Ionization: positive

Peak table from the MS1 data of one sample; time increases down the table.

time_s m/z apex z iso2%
440 149.961 1.2e1 - -
440 153.986 6.1e0 - -
441 258.888 1.3e1 - -
442 115.967 1.6e1 - -
442 171.997 2.0e1 - -
442 139.994 1.8e1 - -
443 130.009 1.0e1 - -
443 467.302 5.1e0 - -
443 241.888 1.9e1 - -
443 114.974 1.7e1 - -
443 140.954 7.1e0 - -
444 154.993 2.5e1 - -
444 145.929 1.2e1 - -
445 112.962 1.1e1 - -
445 127.970 4.1e0 - -
445 547.304 3.0e0 - -
445 111.520 1.6e1 - -
445 126.956 9.1e0 - -
446 111.524 1.5e1 - -
446 110.021 3.2e1 - -
446 115.970 2.1e1 - -
446 110.970 5.1e0 - -
447 241.889 2.5e1 - -
447 165.986 8.1e0 - -
447 599.185 6.8e0 - -
448 160.971 4.1e0 - -
448 230.892 2.0e0 - -
449 100.510 2.2e1 - -
449 100.013 6.1e0 - -
449 169.985 1.7e1 - -
449 140.965 5.2e0 - -
449 109.021 3.0e0 - -
450 102.014 7.1e0 - -
450 111.986 2.6e1 - -
450 147.972 1.0e1 - -
450 153.131 4.1e0 - -
450 170.984 3.0e0 - -
451 112.964 1.7e1 - -
451 158.008 1.1e1 - -
452 597.308 5.4e0 - -
453 161.136 6.1e0 - -
453 159.122 1.9e1 - -
453 348.276 8.1e0 - -
453 185.986 6.1e0 - -
453 112.521 6.1e0 - -
454 115.969 1.8e1 - -
454 355.219 5.1e0 - -
454 485.095 5.1e0 - -
455 141.001 8.0e0 - -
456 367.167 2.2e1 - -
456 182.991 1.7e1 - -
457 241.889 2.0e1 - -
457 115.972 1.7e1 - -
458 178.140 8.8e0 - -
459 239.067 1.4e1 - -
459 135.118 1.3e1 - -
459 114.973 1.1e1 - -
459 367.013 5.1e0 - -
459 717.426 1.4e1 - -
459 102.128 6.1e0 - -
460 483.253 3.3e1 - -
460 119.092 1.5e1 - -
460 297.095 7.4e0 - -
460 180.151 2.5e1 - -
460 137.133 1.4e1 - -
460 109.103 7.1e0 - -
460 127.979 7.1e0 - -
460 107.088 7.1e0 - -
460 274.078 5.1e0 - -
460 251.075 4.1e0 - -
460 139.027 4.1e0 - -
461 133.103 1.4e1 - -
461 123.086 4.1e0 - -
461 154.995 3.2e1 - -
462 115.966 1.6e1 - -
462 145.931 1.3e1 - -
464 102.089 6.2e0 - -
464 111.483 2.0e0 - -
464 182.982 2.9e1 - -
464 108.083 2.0e0 - -
465 268.084 1.4e1 - -
465 147.969 5.1e0 - -
466 197.159 2.8e1 - -
466 137.131 8.1e0 - -
466 149.951 1.2e1 - -
467 182.979 2.2e1 - -
467 147.976 6.1e0 - -
467 124.953 3.0e0 - -
467 113.018 9.1e0 - -
469 154.987 2.3e1 - -
469 165.988 1.0e1 - -
469 146.985 5.1e0 - -
469 125.997 2.0e0 - -
470 102.091 9.1e0 - -
470 187.957 7.9e0 - -
470 138.990 7.2e0 - -
470 176.977 8.1e0 - -
470 101.508 4.1e0 - -
471 130.013 9.1e0 - -
472 115.965 2.2e1 - -
472 111.520 1.5e1 - -
472 337.286 5.1e0 - -
472 147.969 6.1e0 - -
473 301.260 1.8e1 - -
473 171.999 1.7e1 - -
473 143.961 1.6e1 - -
473 201.012 9.8e0 - -
473 125.972 8.1e0 - -
473 513.294 6.1e0 - -
474 531.304 1.6e1 - -
474 153.005 5.1e0 - -
474 114.015 3.0e0 - -
474 550.307 2.0e1 - -
474 100.014 9.1e0 - -
474 110.523 6.1e0 - -
474 131.974 6.1e0 - -
475 110.964 3.0e0 - -
475 607.320 7.1e0 - -
476 620.262 3.0e0 - -
476 117.935 6.3e0 - -
476 505.340 3.2e0 - -
477 165.990 1.1e1 - -
477 113.018 1.0e1 - -
477 208.948 8.1e0 - -
477 102.095 5.1e0 - -
477 116.976 5.1e0 - -
477 178.992 4.1e0 - -
478 130.006 7.5e0 - -
478 143.965 1.6e1 - -
478 550.327 1.5e1 - -
478 183.960 6.1e0 - -
478 101.014 2.0e0 - -
479 117.938 7.1e0 - -
479 682.285 6.1e0 - -
479 146.989 5.0e0 - -
479 605.312 3.0e0 - -
480 184.981 1.9e1 - -
480 199.994 1.1e1 - -
480 112.517 1.0e1 - -
481 159.967 1.6e1 - -
481 109.978 2.0e0 - -
481 182.984 2.3e1 - -
481 242.896 8.8e0 - -
481 102.015 6.7e0 - -
482 112.963 1.2e1 - -
482 112.091 3.0e0 - -
483 169.979 2.0e1 - -
483 149.961 1.5e1 - -
483 638.237 1.2e1 1 -
483 154.006 4.1e0 - -
483 127.967 4.1e0 - -
483 1334.945 2.0e0 - -
484 158.005 1.7e1 - -
484 146.973 3.0e0 - -
485 110.520 5.1e0 - -
486 258.892 1.8e1 - -
486 113.022 9.1e0 - -
486 243.884 7.6e0 - -
486 467.292 6.1e0 - -
486 102.513 3.0e0 - -
487 139.991 2.6e1 - -
487 184.005 1.7e0 - -
487 112.522 1.1e1 - -
487 102.011 3.9e0 - -
488 114.010 2.0e0 - -
488 117.962 1.4e1 - -
489 156.001 5.1e0 - -
489 182.980 2.6e1 - -
489 143.958 2.0e1 - -
490 102.129 5.1e0 - -
490 453.789 3.0e0 - -
490 111.521 1.8e1 - -
490 243.889 7.1e0 - -
490 148.963 4.1e0 - -
490 321.897 4.1e0 - -
491 112.517 9.1e0 - -
491 124.963 4.1e0 - -
491 130.008 9.5e0 - -
491 153.987 7.1e0 - -
491 100.956 3.0e0 - -
492 109.020 3.0e0 - -
492 111.987 2.4e1 - -
493 171.995 1.7e1 - -
493 137.998 7.1e0 - -
493 243.884 6.1e0 - -
493 110.525 5.1e0 - -
493 140.964 4.1e0 - -
494 112.958 1.6e1 - -
495 145.936 1.5e1 - -
495 165.985 8.1e0 - -
495 100.014 9.1e0 - -
495 275.193 2.0e0 - -
496 113.065 3.0e0 - -
496 321.908 4.1e0 - -
497 258.894 1.4e1 - -
497 236.953 1.1e1 - -
497 117.936 1.1e1 - -
497 228.201 3.0e1 - -
497 169.985 1.7e1 - -
497 303.892 1.0e1 - -
497 102.012 5.8e0 - -
497 101.018 2.0e0 - -
498 139.990 2.3e1 - -
498 112.523 8.1e0 - -
498 119.055 4.1e0 - -
498 149.958 9.1e0 - -
498 245.887 4.1e0 - -
498 283.915 3.0e0 - -
499 112.965 1.6e1 - -
499 113.019 9.1e0 - -
499 243.891 1.3e1 - -
499 153.988 8.1e0 - -
499 124.962 7.1e0 - -
499 101.508 3.0e0 - -
501 538.195 2.0e0 - -
501 182.982 2.3e1 - -
501 129.946 4.1e0 - -
501 102.134 4.1e0 - -
501 202.976 3.0e0 - -
502 171.995 1.8e1 - -
502 102.089 7.1e0 - -
502 100.008 7.1e0 - -
502 183.920 2.0e0 - -
502 341.809 2.0e0 - -
502 241.895 2.5e1 - -
503 228.204 1.6e1 - -
503 111.984 2.9e1 - -
503 143.961 1.6e1 - -
503 137.980 9.1e0 - -
504 145.937 1.8e1 - -
504 102.508 4.1e0 - -
504 195.918 3.0e0 - -
505 110.521 6.1e0 - -
505 101.009 4.1e0 - -
505 144.995 4.1e0 - -
505 434.732 2.0e0 - -
505 547.302 6.1e0 - -
505 101.072 5.1e0 - -
506 112.520 1.1e1 - -
506 126.967 6.1e0 - -
507 149.957 8.1e0 - -
507 636.219 2.0e0 - -
507 256.923 4.7e0 - -
508 115.969 2.6e1 - -
508 110.976 3.0e0 - -
509 274.857 8.1e0 - -
509 434.736 3.0e0 - -
509 154.994 2.3e1 - -
509 137.964 5.1e0 - -
510 184.987 1.8e1 - -
510 467.291 3.0e0 - -
510 159.969 1.9e1 - -
510 497.320 5.1e0 - -
511 139.992 2.5e1 - -
511 114.023 3.0e0 - -
512 169.978 2.3e1 - -
512 287.886 4.1e0 - -
513 156.971 1.7e1 - -
513 101.510 4.1e0 - -
513 141.000 2.0e1 - -
513 282.914 5.7e0 - -
513 160.972 5.1e0 - -
514 114.974 1.5e1 - -
514 143.960 1.4e1 - -
514 169.984 2.2e1 - -
514 155.000 2.0e1 - -
514 171.996 1.5e1 - -
515 184.977 1.7e1 - -
515 112.520 1.3e1 - -
515 147.967 1.1e1 - -
515 201.014 8.8e0 - -
516 102.094 8.1e0 - -
517 113.058 4.1e0 - -
518 115.966 2.4e1 - -
518 113.017 1.6e1 - -
518 110.521 8.1e0 - -
519 112.963 1.4e1 - -
519 195.985 2.0e0 - -
520 139.992 2.5e1 - -
520 102.505 3.0e0 - -
520 101.013 4.1e0 - -
521 149.961 9.1e0 - -
521 158.002 1.6e1 - -
521 129.953 6.0e0 - -
522 100.013 7.9e0 - -
522 116.970 5.1e0 - -
522 295.900 2.0e0 - -
522 241.889 3.1e1 - -
524 159.967 2.2e1 - -
524 158.008 1.7e1 - -
524 174.974 2.0e0 - -
525 154.993 2.6e1 - -
525 169.977 1.8e1 - -
525 274.871 5.1e0 - -
525 271.903 4.1e0 - -
526 184.989 2.3e1 - -
526 155.992 6.1e0 - -
526 185.996 4.9e0 - -
527 142.986 6.7e0 - -
527 112.517 1.1e1 - -
528 242.892 8.1e0 - -
528 124.960 6.1e0 - -
528 182.987 2.2e1 - -
528 110.523 7.1e0 - -
529 126.961 1.1e1 - -
529 102.009 6.1e0 - -
529 112.959 9.1e0 - -
529 304.892 5.1e0 - -
530 113.018 1.1e1 - -
530 100.013 8.1e0 - -
530 109.023 6.1e0 - -
530 136.469 2.0e0 - -
531 124.978 2.0e0 - -
531 184.985 1.8e1 - -
531 140.960 9.1e0 - -
532 111.523 2.0e1 - -
532 183.997 3.0e0 - -
532 115.967 1.9e1 - -
532 303.892 1.3e1 - -
533 102.128 3.5e0 - -
533 201.012 1.0e1 - -
533 147.975 6.1e0 - -
534 256.914 7.1e0 - -
535 154.997 2.7e1 - -
535 111.983 2.2e1 - -
535 184.981 1.9e1 - -
535 102.133 5.1e0 - -
535 405.269 3.0e0 - -
535 215.894 3.0e0 - -
535 130.007 1.0e1 - -
535 176.976 8.8e0 - -
535 100.957 8.1e0 - -
535 129.954 5.0e0 - -
536 156.967 2.2e1 - -
536 258.892 1.4e1 - -
536 165.988 1.4e1 - -
536 213.891 6.1e0 - -
537 199.997 6.1e0 - -
537 102.507 3.0e0 - -
537 153.011 5.1e0 - -
538 241.887 2.5e1 - -
538 127.969 7.1e0 - -
538 101.012 5.1e0 - -
538 412.777 2.0e0 - -
538 169.979 2.2e1 - -
538 171.997 1.6e1 - -
538 130.013 6.1e0 - -
538 100.021 3.4e0 - -
538 119.969 3.0e0 - -
538 213.912 3.0e0 - -
539 114.971 1.1e1 - -
539 102.096 9.1e0 - -
539 144.976 7.1e0 - -
540 143.970 1.7e1 - -
540 146.980 4.1e0 - -
540 182.986 2.8e1 - -
540 111.986 2.4e1 - -
540 201.011 1.7e1 - -
540 112.519 1.0e1 - -
540 114.016 4.1e0 - -
540 110.970 3.0e0 - -
540 101.973 3.0e0 - -
541 184.990 2.5e1 - -
541 404.212 2.4e1 - -
541 425.151 1.0e1 - -
541 109.020 3.0e0 - -
541 109.524 2.0e0 - -
541 410.180 1.4e1 - -
541 110.524 6.1e0 - -
541 350.249 4.1e0 - -
541 102.515 2.0e0 - -
542 145.933 1.0e1 - -
542 487.110 1.2e1 - -
542 147.065 7.1e0 - -
543 121.070 2.9e1 - -
543 114.975 1.1e1 - -
543 101.504 4.1e0 - -
543 230.937 2.0e0 - -
543 126.957 9.1e0 - -
543 411.171 3.0e0 - -
544 138.979 7.3e0 - -
544 127.965 2.0e0 - -
544 589.028 2.0e0 - -
544 267.126 2.0e1 - -
545 110.020 3.4e1 - -
545 112.959 1.4e1 - -
545 154.995 2.3e1 - -
546 111.525 1.5e1 - -
546 156.965 1.3e1 - -
546 119.056 5.1e0 - -
546 222.048 4.1e0 - -
546 100.510 2.6e1 - -
546 169.979 2.5e1 - -
546 171.999 1.7e1 - -
546 433.255 1.1e1 - -
547 201.016 1.3e1 - -
547 165.978 7.1e0 - -
547 245.861 5.1e0 - -
547 157.083 3.0e0 - -
547 176.982 8.7e0 - -
